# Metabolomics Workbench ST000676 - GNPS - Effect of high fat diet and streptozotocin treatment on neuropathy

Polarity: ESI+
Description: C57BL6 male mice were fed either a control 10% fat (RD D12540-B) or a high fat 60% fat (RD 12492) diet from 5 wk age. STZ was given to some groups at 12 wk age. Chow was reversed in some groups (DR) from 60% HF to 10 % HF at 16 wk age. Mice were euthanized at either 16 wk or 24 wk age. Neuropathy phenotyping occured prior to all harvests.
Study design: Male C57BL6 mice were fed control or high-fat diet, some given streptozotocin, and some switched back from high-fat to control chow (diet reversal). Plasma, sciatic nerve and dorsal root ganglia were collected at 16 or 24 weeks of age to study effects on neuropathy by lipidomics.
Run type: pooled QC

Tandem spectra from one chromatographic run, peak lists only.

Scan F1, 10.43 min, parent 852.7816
          mz    Intensity
-------------------------
    550.4984            2
    551.4993            7
    552.4985            8
    553.5088            7
    554.5126            4
    555.5192            3
    576.5064            5
    577.5093           15
    578.5148           18
    579.5184           18
    580.5287            9
    581.5328            5
    604.5348            1
    606.5481            1
    607.5524            1
    801.6182            1
    817.6771            2
    835.6736            1
    835.7484            1
    835.7781            1
    852.7877          100

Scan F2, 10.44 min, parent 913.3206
          mz    Intensity
-------------------------
    607.8582            2
    608.8618           28
    609.8693           32
    610.8738           26
    611.8826           19
    612.8836           12
    613.8912            5
    913.3246          100

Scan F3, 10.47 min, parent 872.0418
          mz    Intensity
-------------------------
    121.1018            3
    261.2242           18
    265.2740           21
    551.5087           31
    572.4756            7
    573.4944           10
    575.4614            7
    575.5068          100
    576.5098           20
    577.5116            7
    598.5026           10
    599.4908           25
    599.5320           10
    600.5139            3
    601.5275           21
    784.5804           12
    784.6041           12
    853.8604            4
    854.7405           27
    855.7441           29

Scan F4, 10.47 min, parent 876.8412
          mz    Intensity
-------------------------
    263.2362            5
    264.2399            4
    265.2495            4
    575.5021           44
    576.5056           91
    577.5093          100
    578.5203           79
    579.5239           80
    601.5189           35
    602.5211           89
    603.5244           97
    604.5372           21
    605.5403           24
    841.7566            7
    859.7659           42
    873.9944            7

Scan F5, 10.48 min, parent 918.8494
          mz    Intensity
-------------------------
    612.8861           15
    613.8904          100
    614.8946           53
    615.9000            7
    918.8586            4

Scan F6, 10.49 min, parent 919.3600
          mz    Intensity
-------------------------
    612.8882           12
    613.8904           65
    614.8944           78
    615.9029           18
    916.4223            4
    919.3551          100

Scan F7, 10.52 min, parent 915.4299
          mz    Intensity
-------------------------
    609.8671           13
    610.8737           96
    611.8801          100
    612.8860           71
    613.8928           29
    614.8936            5

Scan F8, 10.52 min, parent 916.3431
          mz    Intensity
-------------------------
    610.8741           11
    611.8791           64
    612.8859           60
    613.8923           33
    614.8940            5
    913.4158            2
    916.3397          100

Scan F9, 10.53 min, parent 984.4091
          mz    Intensity
-------------------------
     88.1111           13
    102.1280            8
    982.7598            3
    984.4089          100

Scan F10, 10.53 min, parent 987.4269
          mz    Intensity
-------------------------
     88.1123           12
    905.7540           11
    929.7573            1
    929.7784            1
    984.2465            1
    987.4280          100

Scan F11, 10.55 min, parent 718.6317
          mz    Intensity
-------------------------
    369.3504           13
    370.3538           51
    371.3581           76
    372.3629           44
    373.3604           12
    701.6174            3
    718.6326          100

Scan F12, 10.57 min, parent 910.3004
          mz    Intensity
-------------------------
    102.1226            1
    357.0736            1
    371.3070            1
    604.8591            1
    605.8475           10
    606.8470           19
    607.8367            2
    607.8698           10
    608.8379            4
    608.8646            6
    609.8590            9
    609.8937            1
    610.8756            4
    611.8533            2
    611.8932            4
    612.8614            1
    612.9346            2
    625.5309            1
    627.5058            1
    627.5358            2
    627.5853            1
    645.5430            1
    654.5654            1
    817.5168            1
    831.5226            3
    910.3068          100

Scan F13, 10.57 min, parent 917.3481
          mz    Intensity
-------------------------
    611.8839            4
    612.8871           53
    613.8939           31
    614.8949            3
    917.3497          100

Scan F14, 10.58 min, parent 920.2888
          mz    Intensity
-------------------------
     88.1127            5
    613.8951           29
    614.8983           70
    615.8977          100
    903.3598            3
    920.2828           43

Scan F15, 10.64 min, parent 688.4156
          mz    Intensity
-------------------------
    133.0977            3
    243.2110            3
    309.2399            7
    367.3521            4
    369.3492          100
    392.2858            3
    671.5198            5
    673.6039            6

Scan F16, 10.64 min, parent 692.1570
          mz    Intensity
-------------------------
    161.1318            3
    369.3519           71
    370.3558          100
    371.3597           22

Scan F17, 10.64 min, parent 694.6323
          mz    Intensity
-------------------------
    369.3502            5
    370.3545           26
    371.3571           34
    372.3614           27
    373.3676            7
    579.5363          100
    694.6299           27

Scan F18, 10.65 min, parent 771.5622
          mz    Intensity
-------------------------
    161.1289            1
    163.1543            1
    243.2064            1
    342.1182            2
    343.1952           30
    369.3505           10
    403.2154            2
    771.5620          100

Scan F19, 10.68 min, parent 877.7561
          mz    Intensity
-------------------------
    265.2526            5
    575.5042           12
    576.5074           21
    577.5178           79
    578.5209          100
    579.5330           10
    580.5359           17
    603.5336           63
    604.5374           85
    606.5508            6
    860.7806           17
    875.0057            6

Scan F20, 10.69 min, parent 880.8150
          mz    Intensity
-------------------------
    577.5162            3
    578.5218            8
    579.5250           17
    580.5283           22
    581.5325           13
    582.5410            1
    583.5479            1
    603.5325            1
    604.5385            4
    605.5413           10
    606.5447           14
    607.5457           10
    863.7879            1
    880.8152          100

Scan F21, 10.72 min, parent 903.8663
          mz    Intensity
-------------------------
    575.5051            7
    576.5087           12
    577.5220            9
    578.5248           14
    601.5213           19
    602.5239           36
    603.5359           70
    604.5385          100
    605.5519           20
    606.5546           35
    629.5515           10
    630.5560           22
    632.5714            4
    868.7866            3
    886.7989           20
    900.9316            4

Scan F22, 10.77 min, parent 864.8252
          mz    Intensity
-------------------------
    549.4907            4
    551.5061            9
    563.5044           18
    565.5198           71
    577.5180           77
    579.5347           11
    591.5342          100
    605.5519           11

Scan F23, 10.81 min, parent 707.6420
          mz    Intensity
-------------------------
     59.0616           20
    123.1108            2
    149.1335            1
    309.2371            1
    317.1085            1
    369.3492            6
    369.3643            1
    384.3708           11
    385.3757           10
    386.3754            3
    386.3970            3
    429.2299            2
    429.2456            3
    592.5775            2
    648.5300            1
    648.5605            1
    651.4050            2
    690.6494            2
    690.7162            3
    707.6401          100

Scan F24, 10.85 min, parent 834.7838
          mz    Intensity
-------------------------
    184.0733           11
    535.5086            6
    537.5225          100
    561.5237           57
    563.5393            7
    565.5593            4
    575.5092           18
    589.5493            4
    774.5876           14
    817.7706            9
    834.7908           99

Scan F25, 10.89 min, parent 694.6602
          mz    Intensity
-------------------------
    369.3519           34
    370.3554           72
    371.3589           47
    579.5353          100

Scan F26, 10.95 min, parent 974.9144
          mz    Intensity
-------------------------
     88.1125            4
    871.7668            4
    872.7701           24
    873.7792          100

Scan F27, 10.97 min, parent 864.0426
          mz    Intensity
-------------------------
    563.5402           53
    564.5424          100
    566.5471            4
    589.5612            6
    590.5550           15
    592.5757            5
    603.5349            7
    604.5339           11
    846.7985           20

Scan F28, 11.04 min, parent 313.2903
          mz    Intensity
-------------------------
     65.0411            5
     91.0544           59
    104.9909            6
    105.0274           10
    110.0582            6
    131.0883            5
    149.0227          100
    150.0283            6
    161.1312            4
    187.0334            4
    189.1610            4
    205.0733            3
    205.0868           26
    226.9860            8
    230.9423            8
    243.2069           10
    257.2311            7
    269.0337           18
    296.1586            8
    313.2889           42

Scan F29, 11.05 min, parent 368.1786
          mz    Intensity
-------------------------
     88.1128          100
     89.1163           49
     90.1187            7
    323.3167            4

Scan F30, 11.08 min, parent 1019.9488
          mz    Intensity
-------------------------
    369.3519           33
    651.6049            2
    737.7026            2
    937.8215           62
   1019.9462          100

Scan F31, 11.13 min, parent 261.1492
          mz    Intensity
-------------------------
     98.9763          100
     99.9780            6
    100.0782           19
    100.9690           12
    105.0312           13
    133.1036            7
    159.0300            8
    174.1051            8
    188.0952            8
    201.0258            9
    201.0609           44
    226.1821           47

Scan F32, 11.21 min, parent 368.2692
          mz    Intensity
-------------------------
     88.1123          100
     89.1164           46
     90.1194            9
    323.3117            3
    368.2700           64

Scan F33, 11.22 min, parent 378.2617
          mz    Intensity
-------------------------
     55.0597            3
     83.0890            5
     97.0623            6
    100.1118           95
    128.9542            6
    149.0187           10
    149.0291            3
    231.0243           19
    262.0547           14
    325.2108           10
    342.1654            8
    343.2326            8
    378.2673          100

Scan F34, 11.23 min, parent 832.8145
          mz    Intensity
-------------------------
    531.5131            2
    533.5327           10
    535.5439           40
    559.5436           33
    561.5624           13
    773.5332            1
    815.7797            2
    832.8132          100

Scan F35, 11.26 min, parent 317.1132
          mz    Intensity
-------------------------
     80.9462            3
     88.1119            4
     98.9777            1
    102.0898            3
    102.1338            3
    128.9549            4
    210.9847            1
    211.0001            2
    235.1331            3
    236.1763            1
    236.2045            1
    256.9635           11
    257.9782            3
    275.9436            1
    282.2451            4
    282.2633            3
    300.2553            1
    300.2687            2
    317.1148          100

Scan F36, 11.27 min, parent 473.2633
          mz    Intensity
-------------------------
     59.0636           66
     88.1206           13
    128.9530           27
    195.0090           33
    195.1026            7
    210.9980            7
    368.8637           36
    386.2568           28
    394.8687           38
    413.2642          100
    414.2614           48
    414.2783           29
    438.9368           40

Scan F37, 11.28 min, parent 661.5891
          mz    Intensity
-------------------------
    301.1402          100
    383.1432           21
    579.2755            4
    579.3041            5
    661.5899           99

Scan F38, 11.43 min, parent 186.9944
          mz    Intensity
-------------------------
     54.9386            4
     88.0235            9
    104.9922          100
    113.9449            4
    123.0781            4
    127.9547            9
    145.0951           10
    145.9636            5
    169.9633           13
    186.9942           52

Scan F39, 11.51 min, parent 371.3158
          mz    Intensity
-------------------------
     59.0630           21
     88.1123           17
    101.0561           11
    109.0994            7
    111.0411           19
    129.0532           56
    135.1128            7
    147.0639           21
    161.1301            7
    162.1318            7
    166.9525           47
    230.9378            8
    241.1767           11
    244.9915           15
    250.9791            6
    259.1924           25
    259.2079            7
    266.9782           15
    266.9985           11
    268.9780          100
    288.9476            9
    303.1490            6
    326.9969           13
    353.2699            7
    354.3338            7
    355.2237            6
    356.2233            8
    371.3197           89
